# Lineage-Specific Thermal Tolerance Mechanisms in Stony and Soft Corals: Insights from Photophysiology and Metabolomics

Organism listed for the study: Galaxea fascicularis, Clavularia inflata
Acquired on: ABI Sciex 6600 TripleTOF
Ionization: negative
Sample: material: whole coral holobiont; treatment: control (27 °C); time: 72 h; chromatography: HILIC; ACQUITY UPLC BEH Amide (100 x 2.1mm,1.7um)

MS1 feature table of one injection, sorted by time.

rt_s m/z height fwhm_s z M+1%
321 420.136 6.1e5 4 - -
322 99.020 9.6e6 14 - -
322 302.056 1.5e6 9 - -
322 409.077 9.5e5 9 1 29
322 475.103 7.8e5 10 1 35
323 243.008 1.1e6 5 - -
323 202.072 9.9e5 3 - -
325 257.060 1.5e6 3 - -
325 452.179 1.2e6 3 - -
325 491.079 8.3e5 9 - -
325 164.022 1.1e6 3 - -
326 359.968 1.6e6 3 - -
326 390.063 7.3e5 15 1 26
327 168.015 1.3e6 42 - -
327 384.046 1.2e6 17 - -
327 185.082 7.5e5 4 - -
327 141.092 6.6e5 3 - -
327 242.078 5.7e5 4 - -
329 187.098 3.5e6 4 1 12
329 110.025 1.2e6 6 - -
329 368.069 1.2e6 18 - -
329 232.046 1.0e6 3 - -
331 149.046 5.4e6 4 1 5
331 137.987 1.2e6 3 - -
331 259.013 1.1e6 3 - -
331 240.018 9.6e5 3 - -
333 197.808 3.0e6 3 - -
333 195.811 2.2e6 3 - -
333 199.805 1.5e6 3 - -
333 117.929 1.0e6 6 - -
333 154.947 7.5e5 6 - -
333 116.929 9.6e6 5 - -
333 359.015 1.7e6 11 1 24
333 195.906 1.3e6 4 - -
334 245.043 1.2e7 3 1 6
334 194.906 8.2e6 5 - -
334 341.109 3.7e6 3 1 14
334 343.037 9.9e5 11 1 36
334 134.895 7.1e5 12 - -
334 377.086 5.8e5 3 - -
335 160.062 3.6e6 5 1 7
335 374.992 6.7e5 11 - -
335 112.040 4.2e6 5 1 6
335 228.099 7.0e5 3 - -
336 99.020 9.0e6 5 - -
336 301.141 5.4e6 3 1 15
336 213.017 9.0e5 5 - -
336 283.130 6.2e5 3 - -
336 320.092 5.8e5 3 - -
337 140.072 7.6e6 3 1 8
337 184.062 2.1e6 4 - -
338 157.062 5.8e5 6 - -
338 486.250 1.2e6 7 1 25
339 685.160 1.2e6 4 1 33
340 180.064 3.1e6 3 - -
340 686.811 9.8e5 7 - -
340 165.019 6.1e6 4 1 8
340 121.030 1.8e6 4 - -
340 99.009 1.2e6 21 - -
340 726.747 9.3e5 6 - -
340 158.970 6.9e5 6 - -
341 236.861 6.8e6 7 1 3
341 294.903 3.2e6 7 1 8
341 392.880 3.0e6 8 1 6
341 334.838 2.9e6 7 - -
341 350.869 2.5e6 7 1 8
341 252.893 2.4e6 7 - -
341 232.046 2.0e6 3 - -
341 490.857 1.6e6 7 1 9
341 114.980 1.4e6 7 - -
341 448.847 1.4e6 7 - -
341 644.801 1.0e6 7 - -
341 590.833 7.3e5 7 - -
341 742.778 7.3e5 7 - -
341 292.828 6.7e5 5 - -
341 254.891 5.9e5 6 - -
342 546.824 1.2e6 7 - -
342 432.815 1.1e6 7 - -
342 336.836 8.6e5 6 - -
342 530.793 7.2e5 7 - -
342 299.004 7.1e5 28 - -
342 646.799 6.3e5 7 - -
342 766.682 6.0e5 5 - -
342 160.062 3.1e6 5 - -
342 588.834 1.6e6 7 - -
342 628.770 8.2e5 7 - -
344 88.040 1.0e6 11 - -
345 138.971 2.6e6 3 - -
345 198.992 2.1e6 3 - -
346 87.020 5.6e6 43 - -
346 194.906 9.0e5 3 - -
346 494.957 6.1e5 14 - -
347 99.009 1.1e6 10 - -
348 193.035 3.6e6 8 1 6
348 157.098 3.3e6 5 1 9
348 184.109 1.4e6 6 - -
348 163.025 1.4e6 20 - -
348 202.120 1.4e6 16 - -
348 165.041 8.8e5 19 - -
348 167.046 7.9e6 3 1 8
348 113.108 1.1e6 5 - -
349 197.057 1.0e7 3 1 8
349 158.046 8.8e6 7 - -
349 170.046 3.6e6 3 - -
350 112.015 3.2e6 62 - -
350 157.062 2.5e6 5 - -
350 319.115 2.0e6 3 - -
350 146.082 1.8e6 4 - -
350 220.119 1.1e6 5 - -
350 152.069 6.3e5 5 - -
351 99.020 9.7e6 13 - -
351 79.030 3.5e6 17 - -
351 101.024 2.9e6 7 - -
352 212.068 9.8e5 9 - -
352 103.004 8.2e5 23 - -
353 149.072 1.2e7 5 1 9
353 525.161 3.4e6 3 1 28
353 325.102 3.0e6 5 1 12
353 167.083 1.7e6 5 - -
353 341.077 9.6e5 4 - -
353 184.085 6.4e5 3 - -
353 81.046 6.4e5 5 - -
354 91.030 7.8e6 46 - -
354 145.014 5.6e6 6 1 6
354 101.024 5.1e6 5 1 4
354 509.188 3.9e6 3 1 25
354 325.089 3.1e6 5 1 22
354 82.030 2.9e6 51 - -
354 108.020 2.7e6 18 - -
354 225.088 2.7e6 4 1 10
354 407.092 1.1e6 5 1 20
354 341.065 1.0e6 5 - -
354 423.066 8.7e5 5 - -
354 178.044 6.1e5 22 - -
354 129.019 2.1e6 11 - -
354 85.029 1.5e6 6 - -
354 384.153 1.3e6 3 - -
355 269.114 1.3e6 3 - -
355 251.104 6.0e5 4 - -
355 191.056 5.7e5 10 - -
356 122.036 1.6e6 8 - -
356 130.051 8.5e5 13 - -
356 125.024 8.3e5 4 - -
357 193.072 2.3e6 4 - -
357 175.062 6.5e5 8 - -
357 156.067 6.0e5 9 - -
357 207.005 5.9e5 5 - -
358 161.046 4.1e6 5 1 9
358 99.045 8.1e5 5 - -
358 205.035 7.6e5 4 - -
358 287.125 6.8e5 3 - -
359 172.062 1.2e6 5 - -
360 377.086 2.6e6 3 - -
360 205.000 1.7e6 17 - -
360 286.087 1.1e6 7 - -
360 401.130 9.0e5 3 - -
360 379.082 8.8e5 3 - -
360 178.087 6.3e5 4 - -
360 404.105 4.4e6 3 1 12
362 359.015 1.6e6 9 1 24
362 236.990 9.5e5 11 - -
362 503.162 6.6e5 4 - -
362 374.992 6.2e5 9 - -
362 195.906 1.3e6 11 - -
362 179.056 9.4e5 7 - -
362 343.037 8.9e5 10 1 33
363 194.906 8.4e6 10 - -
363 267.072 8.4e6 3 1 9
363 116.929 7.8e6 12 - -
363 117.929 8.3e5 11 - -
364 176.093 1.1e6 17 - -
364 99.020 9.1e6 11 - -
364 191.020 2.9e6 3 - -
364 171.041 8.1e5 7 - -
364 174.041 7.1e5 5 - -
365 122.036 1.4e6 36 - -
365 195.051 1.2e6 4 - -
365 118.051 1.0e6 3 - -
365 164.039 8.9e5 3 - -
366 282.096 3.7e6 3 1 13
366 156.103 1.2e6 3 - -
366 172.098 1.1e6 2 - -
366 304.078 6.7e5 3 - -
366 222.074 5.9e5 3 - -
368 199.022 9.9e5 3 - -
368 270.942 9.7e5 4 - -
368 162.960 8.2e5 3 - -
368 100.986 7.3e5 14 - -
368 204.971 4.8e6 10 - -
368 474.941 1.3e6 9 - -
369 447.035 1.6e6 11 - -
370 434.949 4.6e6 9 - -
370 516.952 4.6e6 8 - -
370 736.896 2.3e6 5 - -
370 916.847 2.0e6 7 - -
370 1047.869 1.5e6 5 - -
370 452.014 1.4e6 5 - -
370 842.860 1.2e6 6 - -
370 654.893 1.2e6 5 - -
370 875.846 1.1e6 6 - -
